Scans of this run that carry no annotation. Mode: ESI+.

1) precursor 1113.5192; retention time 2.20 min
Low: m/z 225.0986, 226.0818, 240.0976, 351.1293, 593.2314, 722.2739, 577.1895, 576.2031, 455.1884, 101.0709
Mid: m/z 369.1404, 594.2158, 339.2027, 229.1548, 243.1087, 723.2579, 500.2101, 466.1563, 241.0820, 132.1019, 386.1668, 258.1087, 354.1409, 372.1516, 340.1868, 337.1145, 368.1569, 357.2127, 465.1727, 741.2842, 355.1252, 438.1601, 612.2430
High: m/z 611.2418, 740.2849, 483.1838

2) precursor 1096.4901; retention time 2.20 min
Low: m/z 240.0982, 559.1793, 448.1453, 455.1878, 576.2042, 577.1887, 722.2721, 209.0921, 612.2380
Mid: m/z 483.1833, 229.1548, 723.2582, 594.2146, 243.1087, 241.0820, 339.2027, 500.2101, 132.1019, 466.1557, 354.1412, 258.1084, 368.1566, 386.1679, 337.1143, 372.1518, 465.1728, 355.1245, 351.1298, 226.0823, 438.1609, 225.0983, 340.1871, 741.2874
High: m/z 611.2421, 740.2849, 369.1404

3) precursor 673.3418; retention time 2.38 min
Low: m/z 455.2135, 427.2200, 247.1292, 360.1399, 132.1018, 343.1332, 376.1714, 129.1022, 201.1234, 358.1607, 228.1060, 116.0707, 213.1233, 155.0816, 574.2705, 173.1284, 245.0768, 110.0712, 181.0971, 209.0920, 229.1546, 217.0819, 340.1502, 215.1392, 211.1077, 203.1030, 469.1929, 173.0921
Mid: m/z 199.1077, 474.2279
High: m/z 473.2244, 227.1027, 342.1298

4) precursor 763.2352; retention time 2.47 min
Low: m/z 195.0764, 295.0466, 213.0871, 567.1475, 153.0658, 129.1023, 274.1122, 255.0977
Mid: m/z 126.0550, 273.1082, 566.1439, 162.0762, 405.0752
High: m/z 294.0430

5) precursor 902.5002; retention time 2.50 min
Low: m/z 324.1550, 706.3760, 539.2891, 688.3647, 227.1024, 365.2185, 441.2357, 195.1127, 250.1545, 294.1810, 169.0972, 116.0704, 520.2759, 126.0549, 803.4276, 266.1499, 169.1335, 492.2451, 462.2719, 129.1021, 197.1280, 226.1187, 118.0863, 141.1022
Mid: m/z 538.2867, 421.2083, 215.1390, 902.4988, 213.1235, 636.3433
High: m/z 635.3400

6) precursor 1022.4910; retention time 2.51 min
Low: m/z 925.4362, 907.4260, 879.4324, 794.3444, 440.2253, 397.1833, 283.1403, 415.1943, 890.3995, 1005.4652, 513.2131, 495.1833, 592.2368, 663.2748, 782.4170, 396.2253, 926.4415, 908.4266, 777.3182, 880.4330, 1004.4814, 378.2138, 680.3010, 511.2526, 414.2092
Mid: m/z 512.2098
High: m/z 1022.4904

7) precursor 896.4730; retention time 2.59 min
Low: m/z 468.2455, 669.3266, 539.2818, 141.1022, 272.1240, 259.0924, 437.2035, 521.2712, 450.2343
Mid: m/z 229.1548, 169.1335, 640.3301, 197.1283, 330.1297, 397.2080, 569.2935, 623.3035, 312.1189, 552.2667, 598.2911, 579.2765, 508.2402, 268.1656, 383.1559, 472.2032, 169.0971, 401.1664, 650.3143, 474.2100, 684.3470, 454.1928
High: m/z 597.2879, 326.1710, 455.2137, 526.2506, 668.3252

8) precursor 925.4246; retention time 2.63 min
Low: m/z 315.1298, 258.1085, 225.1233, 186.0874, 522.2191, 464.2141, 155.0816, 521.2347, 197.1283, 257.1603, 239.1503, 285.1557, 240.1341, 371.1927, 610.3208, 102.0550, 204.0869, 511.2521, 110.0713, 455.0584, 297.1199, 324.1452
Mid: m/z 288.1191, 482.2246, 298.1036, 540.2490, 354.1663, 240.0980
High: m/z 539.2460

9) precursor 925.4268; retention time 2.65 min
Low: m/z 258.1082, 354.1662, 225.1233, 522.2195, 521.2351, 257.1606, 464.2135, 371.1925, 610.3189, 155.0818, 186.0875, 197.1281, 297.1192, 239.1499, 289.1218, 102.0550, 285.1556, 494.2252, 213.1233, 129.1023, 697.2582, 324.1455
Mid: m/z 288.1191, 482.2243, 540.2492, 240.0978, 315.1300, 298.1034
High: m/z 539.2459

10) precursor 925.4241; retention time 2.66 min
Low: m/z 522.2170, 225.1233, 155.0816, 521.2341, 610.3190, 464.2140, 257.1606, 186.0871, 371.1921, 129.1022, 592.3088, 697.2561, 297.1194, 197.1284, 102.0550, 368.1930, 245.1131, 229.1551, 353.1824
Mid: m/z 288.1191, 482.2251, 298.1032, 540.2491, 240.0979, 354.1654, 315.1299, 258.1083
High: m/z 539.2460

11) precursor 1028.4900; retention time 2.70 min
Low: m/z 1010.4771, 444.2080, 493.2046, 898.3972, 426.1981, 301.1142, 315.1657, 769.3562, 740.3612, 354.1783, 436.1831, 630.2740, 240.1340, 761.3690, 639.3096, 915.4070, 1011.4843, 132.1018, 879.3846, 259.0927
Mid: m/z 768.3519, 129.1022, 186.1237, 897.3941, 454.1936, 750.3412, 244.0926, 325.1507, 575.3031, 511.2142, 187.0713, 268.1292, 297.1558, 621.2985, 518.2821
High: m/z 1028.4891

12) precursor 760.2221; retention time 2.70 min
Low: m/z 195.0765, 213.0870, 391.0958, 307.0465, 153.0658, 144.0655, 401.0805, 130.0498, 255.0978, 112.0392, 305.0796
Mid: m/z 126.0550, 273.1080, 162.0761, 419.0906
High: m/z 306.0430

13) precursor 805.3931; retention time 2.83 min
Low: m/z 215.1025, 260.0877, 187.1077, 171.1493, 201.1236, 513.2658, 559.2722, 314.1715, 344.1279, 357.2126, 315.1301, 373.1718, 523.2507, 396.1882, 302.1346, 257.1127
Mid: m/z 240.1342, 424.1827, 325.1142, 460.2035, 361.1356, 541.2617, 414.1985, 397.1719, 247.1288, 432.2090, 203.0661, 355.1615, 256.0927, 443.1971, 415.1808, 496.2384, 199.1440, 258.1450
High: m/z 442.1932, 343.1248

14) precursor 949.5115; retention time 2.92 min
Mid: m/z 213.1232, 380.1567, 283.1398, 607.2812, 396.2244, 817.4193, 211.1445, 482.2721, 309.1185, 590.2566, 834.4464, 440.2500, 308.1350, 264.0976, 183.1491, 299.1713, 579.2894, 326.1458, 308.1604, 229.1543, 465.2457, 379.1724, 439.2291, 116.0706, 186.0872, 228.1342, 721.3628, 492.2541, 247.1076, 494.2010
High: m/z 397.1830, 510.2673, 212.1029, 325.1870, 493.2406, 624.3099

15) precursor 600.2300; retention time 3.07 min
Low: m/z 126.0913, 384.1189, 189.1233, 233.0921, 413.1171, 232.0802, 600.2297, 446.2035, 328.1978, 368.1238, 294.1079
Mid: m/z 276.0979, 232.1081, 464.2142
High: m/z 231.0765, 412.1139

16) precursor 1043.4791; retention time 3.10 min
Low: m/z 381.1407, 436.1827, 466.2292, 266.1140, 228.1342, 368.2294, 125.0710, 512.2536, 591.2781, 169.0972, 213.0874, 497.2148, 380.1562, 410.1818, 141.1022, 608.3022, 353.1455, 159.0918, 399.1693, 414.1973, 418.1717
Mid: m/z 398.1670, 284.1392, 511.2511, 396.2242, 341.1609, 256.1445, 428.1929, 515.2248, 283.1399, 494.2231, 284.1241, 534.2375, 483.2559, 646.3196
High: m/z 533.2353

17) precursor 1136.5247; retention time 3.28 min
Low: m/z 429.2340, 593.2941, 312.1552, 542.3176, 508.2400, 201.1233, 694.3397, 478.2658, 186.1237, 480.2086, 411.2235, 398.2100, 197.1282, 330.1653, 582.3246, 681.3942, 383.1929, 243.1336, 497.2790, 301.1501, 640.2943, 497.2365, 712.3513
Mid: m/z 496.2766, 923.4130, 369.2131, 625.3198, 610.3196, 468.2818, 807.4237, 826.4381, 709.3875, 155.0817
High: m/z 825.4353, 397.2083, 284.1241

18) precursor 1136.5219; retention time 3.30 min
Low: m/z 807.4226, 312.1556, 429.2348, 542.3182, 201.1234, 478.2655, 186.1237, 593.2920, 694.3400, 527.2126, 300.1554, 214.1184, 548.2720, 330.1663, 449.2026, 398.2119, 243.1342, 301.1510, 342.2023, 383.1928, 924.4116, 480.2089, 607.3079, 582.3230
Mid: m/z 496.2768, 369.2134, 923.4128, 625.3194, 468.2819, 610.3209, 826.4381, 709.3884, 155.0814
High: m/z 825.4351, 397.2083, 284.1241

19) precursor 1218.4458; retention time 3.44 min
Low: m/z 295.0815, 201.0757, 475.1811, 373.1133, 313.0916, 139.0388, 159.0651, 253.0706, 235.0598, 271.0813, 247.0811, 355.1021, 289.0912, 409.1343, 257.1026, 331.1032, 229.0702, 433.1698, 337.0899, 193.0496, 206.0744
Mid: m/z 127.0389, 187.0601, 229.1072, 289.1279, 141.0546, 391.1232, 145.0497
High: m/z 109.0284, 205.0707, 169.0495

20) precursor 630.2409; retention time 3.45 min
Low: m/z 494.2248, 413.1172, 232.0801, 384.1190, 233.0923, 574.2147, 100.0757, 630.2371, 438.1991, 368.1239
Mid: m/z 232.1080, 276.0980
High: m/z 231.0764, 412.1139

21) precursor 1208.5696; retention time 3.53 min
Low: m/z 302.1506, 397.1850, 907.4254, 1022.4927, 879.4269, 1084.2733, 283.1417, 415.1947, 794.3440, 592.2407, 924.2288, 374.8813, 806.2516, 865.4407, 562.9661, 948.4059, 783.5404, 384.8862, 641.7060, 150.0670, 321.7005, 116.0708, 342.0600, 332.1153, 138.1295, 141.9542, 117.0925
Mid: m/z 512.2095
High: m/z 1208.5688

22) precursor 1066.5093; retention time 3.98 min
Low: m/z 548.2341, 657.2871, 558.2189, 429.1612, 676.2997, 136.0756, 233.1286, 408.1910, 445.2451, 235.1440, 739.2917, 622.2881, 217.0825, 413.2200, 246.1317, 263.1391, 723.3368
Mid: m/z 675.2989, 392.2179, 217.1337, 360.1556, 838.3608, 576.2302, 120.0806, 332.1086, 820.3466, 459.2235, 507.2604, 261.1233, 431.1774, 495.1719, 479.2655, 594.2401
High: m/z 245.1285, 229.1547, 344.1968

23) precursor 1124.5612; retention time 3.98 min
Low: m/z 425.1861, 785.3799, 407.1744, 211.1441, 212.1026, 680.3415, 322.1757, 623.3179, 341.1805, 427.2185, 524.2546, 1009.4991, 652.2983, 571.2514, 639.3177, 358.2134, 487.2537, 670.3148, 406.1464
Mid: m/z 495.2565, 638.3148, 469.2445, 441.2489, 120.0808, 477.2451, 294.1813, 505.2408, 213.0867, 312.1549, 369.1766, 233.1648, 270.1085
High: m/z 424.1828, 523.2508, 378.1772, 406.1719

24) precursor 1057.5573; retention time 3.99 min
Low: m/z 424.2912, 662.3586, 183.1492, 892.4767, 355.1971, 466.2662, 240.1338, 282.1811, 211.1439, 240.1705, 264.1704, 397.1839
Mid: m/z 339.2030, 664.3666, 496.2770, 284.1241, 141.1023, 661.3560, 383.1932, 381.2499, 353.2552, 565.2979, 452.2875, 311.2079, 777.4486, 494.2619, 636.3707, 423.2228, 1057.5554, 451.2542, 593.3297, 665.3680
High: m/z 268.1657, 326.1711, 169.0972, 397.2083

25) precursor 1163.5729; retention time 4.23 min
Low: m/z 824.3925, 272.1757, 498.2709, 524.2547, 294.1813, 300.1710, 340.1868, 397.2244, 322.1756, 427.2185, 270.1090, 709.3254, 681.3361, 212.1026, 639.3188, 341.1806, 652.2970, 281.1242, 425.1859, 327.1301
Mid: m/z 159.0918, 480.2606, 495.2563, 508.2551, 477.2458, 505.2404, 312.1551, 369.1773, 1048.5090, 526.2672, 213.0867
High: m/z 523.2510, 424.1827, 378.1773, 406.1722, 638.3147

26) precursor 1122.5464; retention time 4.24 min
Low: m/z 381.2501, 485.2401, 410.1701, 645.2877, 353.2545, 141.1020, 376.1866, 266.1136, 365.1816, 905.4388, 328.1865, 218.1132, 263.1027, 593.2916, 201.0868, 267.1487, 491.2148, 337.1871, 792.3552, 759.3724, 495.2601, 384.1957, 538.2281, 256.1291
Mid: m/z 496.2764, 268.1656, 611.3043, 169.0971, 355.1979, 758.3728, 120.0808, 213.0873, 276.1344, 200.1028
High: m/z 284.1241, 383.1927

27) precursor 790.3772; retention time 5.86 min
Low: m/z 267.1227, 147.0652, 106.0732, 129.0546, 119.0491
Mid: m/z 121.0648, 387.1801
High: m/z 105.0699

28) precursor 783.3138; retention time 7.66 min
Low: m/z 400.0538, 401.0670, 339.2642, 523.4719, 123.0803, 123.0415, 145.0969, 127.0865
Mid: m/z 783.3130, 427.0461, 446.0599
High: m/z 445.0565, 399.0510

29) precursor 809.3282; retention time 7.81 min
Low: m/z 446.0593, 400.0543, 549.4880, 401.0665, 664.2558, 145.0971, 365.2807
Mid: m/z 809.3292, 427.0462
High: m/z 445.0565, 399.0511

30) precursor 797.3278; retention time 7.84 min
Low: m/z 446.0591, 109.1011, 459.0727, 400.0542, 538.4896, 413.0680, 123.0803, 123.1166, 353.2800, 401.0671, 111.1167, 123.0416, 137.1323, 652.2520, 430.0692, 101.0596, 127.0866
Mid: m/z 797.3290, 427.0461
High: m/z 445.0566, 537.4875, 399.0512

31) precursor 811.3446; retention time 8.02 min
Low: m/z 400.0540, 401.0669, 367.2955, 666.2709, 145.0971
Mid: m/z 811.3448, 427.0461, 446.0594
High: m/z 445.0566, 399.0512

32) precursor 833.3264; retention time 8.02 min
Low: m/z 373.2823, 468.0418, 439.0438, 405.0369, 551.5038, 324.9882, 380.0300, 407.2885, 371.2671, 364.0118, 422.0411, 390.2811, 815.3152, 450.0355, 423.0489, 391.2935, 743.3093, 508.0644, 298.9727, 374.2861, 123.0804, 177.0634, 406.0445
Mid: m/z 467.0387, 283.0190, 389.2774
High: m/z 833.3267

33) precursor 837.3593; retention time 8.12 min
Low: m/z 400.0540, 393.3113, 401.0671, 145.0971, 123.0415, 127.0865, 577.5187, 123.0807, 355.0251
Mid: m/z 837.3601, 459.0719, 427.0459, 446.0593, 413.0667
High: m/z 445.0566, 399.0512

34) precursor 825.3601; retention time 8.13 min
Low: m/z 414.0697, 415.0823, 367.2956, 145.0971, 680.2870
Mid: m/z 825.3605, 441.0617, 460.0753
High: m/z 459.0724, 413.0669

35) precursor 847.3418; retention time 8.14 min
Low: m/z 373.2823, 482.0569, 380.0310, 419.0551, 420.0612, 390.2802, 123.0416, 453.0594, 283.0197, 364.0128, 137.0574, 197.0784, 195.0997, 371.2669, 464.0520, 391.2932, 181.0840, 123.0803, 408.0257, 407.2878, 107.0855, 436.0548, 463.0429, 374.2874, 177.0636, 209.0786, 324.9890, 573.7115, 537.6237, 382.0204, 381.0370, 235.1298, 211.0942
Mid: m/z 481.0544, 389.2776
High: m/z 847.3423

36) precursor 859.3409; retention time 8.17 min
Low: m/z 399.2982, 123.0416, 123.0804, 492.0471, 446.0416, 433.3041, 468.0412, 491.0441, 405.0385, 137.0574, 417.3098, 400.3009, 397.2825, 416.2968, 445.0403, 439.0445, 197.0784, 109.0648, 283.0188, 422.0410, 423.0496, 380.0304, 255.1209, 364.0115, 221.1151, 209.0782, 324.9891, 113.0596, 121.1012, 141.1610, 306.7523, 431.1250, 848.7235
Mid: m/z 467.0388, 415.2931
High: m/z 859.3423

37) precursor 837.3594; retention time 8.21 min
Low: m/z 446.0593, 400.0544, 401.0671, 145.0968, 692.2867, 393.3104, 127.0863, 459.0719
Mid: m/z 837.3601, 427.0462
High: m/z 445.0567, 399.0512

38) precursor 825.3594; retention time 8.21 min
Low: m/z 446.0596, 413.0665, 400.0541, 401.0674, 381.3108, 680.2883, 127.0866, 145.0970
Mid: m/z 825.3603, 427.0458, 459.0722
High: m/z 445.0566, 399.0511

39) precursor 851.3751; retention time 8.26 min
Low: m/z 414.0699, 415.0820, 706.3010, 393.3112, 442.0648
Mid: m/z 851.3756, 441.0616, 460.0752
High: m/z 459.0723, 413.0668

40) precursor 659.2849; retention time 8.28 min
Low: m/z 123.0803, 195.0990, 223.0939, 255.1198, 197.0783, 209.0783, 137.0959, 137.0570, 181.0831, 265.1038, 267.1194, 133.0858, 183.0627, 329.1557, 247.1288, 313.1612, 221.1137, 115.0751, 131.0701, 113.0596, 650.2271, 345.1508, 555.3260, 141.0906, 654.6141, 320.3824, 238.1130, 601.0176, 444.7585, 314.2021, 371.2704, 145.1553, 192.2049, 346.7157
Mid: m/z 123.0416
High: m/z 659.2866

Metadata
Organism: Streptomyces sp.
Instrument: Q Exactive
Time: 14 days
Extract: methanol
Material: culture extract
Method: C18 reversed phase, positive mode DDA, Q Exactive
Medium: ISP-2 agar
Study: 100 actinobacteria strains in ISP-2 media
